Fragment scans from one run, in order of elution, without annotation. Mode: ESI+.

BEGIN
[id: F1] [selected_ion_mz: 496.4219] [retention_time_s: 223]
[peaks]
59.063 -> I=3
89.061 -> I=8
133.085 -> I=13
177.111 -> I=7
195.125 -> I=2
239.141 -> I=2
283.174 -> I=66
357.067 -> I=2
461.358 -> I=4
479.387 -> I=23
479.480 -> I=4
496.419 -> I=100
END

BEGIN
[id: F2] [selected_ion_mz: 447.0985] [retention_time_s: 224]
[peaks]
59.063 -> I=17
116.966 -> I=9
195.036 -> I=100
223.057 -> I=7
253.088 -> I=58
280.906 -> I=13
280.958 -> I=11
280.993 -> I=7
282.968 -> I=10
296.992 -> I=11
298.976 -> I=9
324.947 -> I=9
324.982 -> I=14
341.017 -> I=17
342.964 -> I=8
371.051 -> I=10
386.994 -> I=8
429.087 -> I=48
END

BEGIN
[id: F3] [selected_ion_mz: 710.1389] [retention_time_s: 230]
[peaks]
135.064 -> I=21
197.077 -> I=10
425.309 -> I=5
462.993 -> I=3
525.020 -> I=11
537.016 -> I=100
555.034 -> I=4
587.031 -> I=3
598.986 -> I=13
599.035 -> I=42
603.103 -> I=3
615.066 -> I=35
675.108 -> I=13
693.106 -> I=5
710.138 -> I=30
END

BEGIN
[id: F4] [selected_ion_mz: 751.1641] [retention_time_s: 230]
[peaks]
59.062 -> I=24
355.076 -> I=1
500.808 -> I=2
500.831 -> I=2
524.878 -> I=3
564.891 -> I=4
566.855 -> I=3
582.872 -> I=2
584.905 -> I=4
598.351 -> I=2
600.903 -> I=3
608.848 -> I=3
628.898 -> I=2
628.958 -> I=4
688.861 -> I=1
691.060 -> I=8
691.099 -> I=12
751.161 -> I=100
END

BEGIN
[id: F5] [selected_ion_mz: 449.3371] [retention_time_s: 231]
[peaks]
59.062 -> I=86
171.143 -> I=4
238.948 -> I=4
239.009 -> I=3
241.004 -> I=6
285.013 -> I=6
286.895 -> I=3
345.004 -> I=3
361.010 -> I=4
368.981 -> I=3
387.245 -> I=8
388.964 -> I=3
389.248 -> I=11
405.016 -> I=4
414.277 -> I=3
414.298 -> I=3
449.338 -> I=100
END

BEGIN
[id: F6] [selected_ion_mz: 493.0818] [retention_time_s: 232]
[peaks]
128.955 -> I=20
135.062 -> I=73
217.017 -> I=33
239.004 -> I=55
299.121 -> I=34
326.963 -> I=39
326.980 -> I=38
344.994 -> I=41
363.169 -> I=72
364.187 -> I=39
405.009 -> I=21
419.236 -> I=49
420.242 -> I=91
432.973 -> I=40
433.021 -> I=45
475.284 -> I=49
476.307 -> I=94
477.050 -> I=100
END

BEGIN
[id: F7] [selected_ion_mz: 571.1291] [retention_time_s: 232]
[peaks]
135.064 -> I=53
322.953 -> I=22
326.968 -> I=66
342.892 -> I=62
344.978 -> I=23
390.964 -> I=58
404.814 -> I=34
406.860 -> I=25
422.992 -> I=26
466.888 -> I=36
466.937 -> I=47
477.049 -> I=100
508.842 -> I=82
508.931 -> I=19
508.955 -> I=66
509.038 -> I=28
510.898 -> I=82
511.027 -> I=45
END

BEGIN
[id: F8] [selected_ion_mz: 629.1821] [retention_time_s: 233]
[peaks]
59.063 -> I=35
223.064 -> I=8
224.062 -> I=5
267.002 -> I=8
281.050 -> I=6
342.020 -> I=7
343.011 -> I=6
355.073 -> I=20
356.068 -> I=27
371.100 -> I=24
372.102 -> I=32
430.095 -> I=6
431.085 -> I=5
446.126 -> I=5
464.975 -> I=7
508.942 -> I=6
594.162 -> I=7
629.185 -> I=100
END

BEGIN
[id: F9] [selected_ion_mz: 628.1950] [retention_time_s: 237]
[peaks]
207.032 -> I=7
223.063 -> I=38
241.074 -> I=5
266.999 -> I=20
281.051 -> I=25
285.010 -> I=6
297.082 -> I=12
299.061 -> I=4
341.018 -> I=24
355.069 -> I=100
359.028 -> I=4
371.100 -> I=91
389.111 -> I=4
429.088 -> I=22
445.119 -> I=36
593.156 -> I=11
611.166 -> I=8
628.192 -> I=34
END

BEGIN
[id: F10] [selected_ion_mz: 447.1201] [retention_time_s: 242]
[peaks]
149.048 -> I=17
195.036 -> I=100
212.938 -> I=12
223.065 -> I=16
253.088 -> I=37
253.109 -> I=22
254.984 -> I=13
280.961 -> I=41
282.977 -> I=14
298.968 -> I=26
341.018 -> I=50
342.018 -> I=10
342.919 -> I=10
343.012 -> I=60
371.051 -> I=11
389.074 -> I=22
431.078 -> I=33
431.087 -> I=23
END

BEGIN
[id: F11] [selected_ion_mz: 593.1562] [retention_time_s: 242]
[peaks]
73.046 -> I=5
147.079 -> I=5
195.034 -> I=5
221.090 -> I=16
266.998 -> I=21
281.050 -> I=18
326.965 -> I=4
355.070 -> I=100
371.102 -> I=9
373.084 -> I=6
400.977 -> I=9
415.042 -> I=7
428.861 -> I=5
444.943 -> I=5
472.955 -> I=10
577.123 -> I=5
577.144 -> I=5
593.157 -> I=29
END

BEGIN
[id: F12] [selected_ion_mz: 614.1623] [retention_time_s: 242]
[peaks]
223.059 -> I=39
281.050 -> I=43
326.969 -> I=47
341.025 -> I=32
355.070 -> I=100
371.107 -> I=51
373.095 -> I=82
374.117 -> I=34
400.985 -> I=64
415.045 -> I=40
431.064 -> I=60
475.001 -> I=32
489.064 -> I=64
525.932 -> I=27
563.078 -> I=69
579.094 -> I=86
579.120 -> I=70
597.124 -> I=88
END

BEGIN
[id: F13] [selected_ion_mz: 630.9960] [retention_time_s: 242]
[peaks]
223.063 -> I=26
224.065 -> I=22
225.062 -> I=24
268.000 -> I=18
268.997 -> I=19
282.053 -> I=18
343.017 -> I=20
355.068 -> I=40
356.071 -> I=65
357.068 -> I=92
358.069 -> I=84
371.102 -> I=40
372.101 -> I=78
373.098 -> I=93
374.099 -> I=100
432.087 -> I=20
447.118 -> I=23
448.118 -> I=34
END

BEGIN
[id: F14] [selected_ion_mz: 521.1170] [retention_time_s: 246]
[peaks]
195.036 -> I=47
207.033 -> I=39
223.063 -> I=90
225.046 -> I=12
281.052 -> I=100
297.085 -> I=15
299.062 -> I=31
334.862 -> I=14
358.941 -> I=9
396.917 -> I=11
398.895 -> I=22
398.910 -> I=9
400.946 -> I=36
416.914 -> I=19
416.973 -> I=17
417.035 -> I=10
430.086 -> I=20
503.106 -> I=11
END

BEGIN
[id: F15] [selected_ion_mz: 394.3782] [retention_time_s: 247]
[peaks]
59.063 -> I=100
89.060 -> I=7
133.084 -> I=14
149.024 -> I=11
150.028 -> I=11
151.033 -> I=8
170.049 -> I=9
177.113 -> I=6
195.033 -> I=6
195.123 -> I=49
229.929 -> I=9
232.983 -> I=30
289.983 -> I=10
293.001 -> I=17
311.017 -> I=10
377.246 -> I=12
377.326 -> I=47
394.379 -> I=52
END

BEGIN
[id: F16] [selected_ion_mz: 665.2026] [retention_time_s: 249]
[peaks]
59.063 -> I=31
438.874 -> I=26
440.934 -> I=26
457.007 -> I=32
472.955 -> I=32
496.913 -> I=22
498.849 -> I=34
498.972 -> I=22
516.876 -> I=67
540.767 -> I=23
540.920 -> I=23
542.860 -> I=23
544.988 -> I=34
560.861 -> I=22
602.937 -> I=24
605.251 -> I=42
620.985 -> I=55
665.203 -> I=100
END

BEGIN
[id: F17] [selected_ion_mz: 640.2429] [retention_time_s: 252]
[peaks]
133.065 -> I=4
161.096 -> I=43
223.063 -> I=4
281.051 -> I=21
297.084 -> I=11
299.064 -> I=6
341.019 -> I=19
355.071 -> I=97
359.029 -> I=4
371.103 -> I=5
373.080 -> I=19
429.090 -> I=49
445.119 -> I=44
463.130 -> I=25
471.898 -> I=3
605.171 -> I=6
605.205 -> I=7
640.245 -> I=100
END

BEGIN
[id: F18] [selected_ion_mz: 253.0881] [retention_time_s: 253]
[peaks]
59.063 -> I=34
116.968 -> I=59
134.978 -> I=7
195.035 -> I=100
253.088 -> I=11
END

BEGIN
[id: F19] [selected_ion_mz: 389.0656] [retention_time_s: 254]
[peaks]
116.968 -> I=30
134.978 -> I=4
195.036 -> I=100
371.054 -> I=20
389.062 -> I=7
END

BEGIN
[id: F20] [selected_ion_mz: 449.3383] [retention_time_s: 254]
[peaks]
59.063 -> I=62
195.033 -> I=6
238.952 -> I=8
240.970 -> I=3
404.966 -> I=2
417.263 -> I=4
449.339 -> I=100
END

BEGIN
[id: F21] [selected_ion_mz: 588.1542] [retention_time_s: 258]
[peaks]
135.062 -> I=46
197.078 -> I=10
326.967 -> I=67
341.025 -> I=6
344.980 -> I=8
387.002 -> I=13
388.983 -> I=12
403.035 -> I=33
405.013 -> I=13
415.037 -> I=60
421.048 -> I=9
465.049 -> I=66
477.051 -> I=100
481.078 -> I=84
493.082 -> I=55
553.117 -> I=17
571.130 -> I=6
588.155 -> I=47
END

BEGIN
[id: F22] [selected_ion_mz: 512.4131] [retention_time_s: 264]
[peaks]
89.062 -> I=4
133.086 -> I=6
177.110 -> I=9
327.078 -> I=22
327.201 -> I=41
369.126 -> I=38
391.988 -> I=6
411.172 -> I=43
451.973 -> I=5
453.219 -> I=46
495.265 -> I=100
495.387 -> I=10
512.414 -> I=92
END

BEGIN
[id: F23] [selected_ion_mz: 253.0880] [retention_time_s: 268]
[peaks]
59.063 -> I=43
88.938 -> I=3
114.954 -> I=3
116.968 -> I=64
134.979 -> I=7
195.036 -> I=100
253.089 -> I=14
END

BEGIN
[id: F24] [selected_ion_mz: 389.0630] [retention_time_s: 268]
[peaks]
116.968 -> I=27
134.977 -> I=4
195.035 -> I=100
371.055 -> I=19
389.064 -> I=6
END

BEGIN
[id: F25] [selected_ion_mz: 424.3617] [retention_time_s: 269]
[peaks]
89.062 -> I=7
89.070 -> I=7
133.085 -> I=25
149.020 -> I=19
177.112 -> I=4
216.014 -> I=4
239.147 -> I=75
239.170 -> I=8
319.984 -> I=9
320.026 -> I=7
363.979 -> I=13
364.031 -> I=6
389.275 -> I=4
407.268 -> I=4
407.302 -> I=10
407.332 -> I=51
407.363 -> I=5
424.363 -> I=100
END

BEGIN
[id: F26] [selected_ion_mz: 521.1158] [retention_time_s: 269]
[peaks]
59.066 -> I=4
195.040 -> I=13
207.036 -> I=38
209.014 -> I=8
223.064 -> I=100
225.045 -> I=10
256.967 -> I=5
281.051 -> I=88
282.051 -> I=6
297.081 -> I=18
299.059 -> I=37
312.897 -> I=4
334.878 -> I=6
400.978 -> I=4
415.035 -> I=5
416.963 -> I=9
461.018 -> I=4
521.115 -> I=13
END

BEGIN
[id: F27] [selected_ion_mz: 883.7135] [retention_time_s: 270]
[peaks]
175.133 -> I=10
233.175 -> I=7
291.217 -> I=6
309.222 -> I=3
349.264 -> I=9
599.440 -> I=100
759.699 -> I=4
761.809 -> I=4
866.691 -> I=42
883.717 -> I=75
END

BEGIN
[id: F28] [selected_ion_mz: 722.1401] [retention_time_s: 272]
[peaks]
73.047 -> I=3
135.063 -> I=9
383.337 -> I=4
384.335 -> I=3
384.406 -> I=4
460.950 -> I=69
465.035 -> I=3
522.979 -> I=7
537.023 -> I=7
549.020 -> I=100
599.019 -> I=5
611.033 -> I=40
627.006 -> I=3
627.065 -> I=44
660.291 -> I=4
687.100 -> I=4
705.103 -> I=4
722.144 -> I=70
END

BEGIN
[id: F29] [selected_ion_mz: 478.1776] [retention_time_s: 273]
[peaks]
73.049 -> I=5
207.032 -> I=21
221.086 -> I=15
223.063 -> I=20
225.045 -> I=12
239.089 -> I=6
265.015 -> I=4
267.001 -> I=18
268.973 -> I=7
281.051 -> I=67
297.086 -> I=35
299.059 -> I=10
338.345 -> I=14
355.070 -> I=68
371.098 -> I=100
416.274 -> I=9
461.159 -> I=5
478.182 -> I=13
END

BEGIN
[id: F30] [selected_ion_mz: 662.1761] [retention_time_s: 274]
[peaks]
135.063 -> I=5
147.066 -> I=4
384.954 -> I=4
400.985 -> I=86
418.997 -> I=6
477.051 -> I=19
481.078 -> I=3
489.054 -> I=100
539.057 -> I=3
551.028 -> I=4
551.068 -> I=9
555.096 -> I=7
567.103 -> I=6
627.108 -> I=4
662.171 -> I=28
END

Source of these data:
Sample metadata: material: lipid standards; run type: standard; method: positive ion mode
Study: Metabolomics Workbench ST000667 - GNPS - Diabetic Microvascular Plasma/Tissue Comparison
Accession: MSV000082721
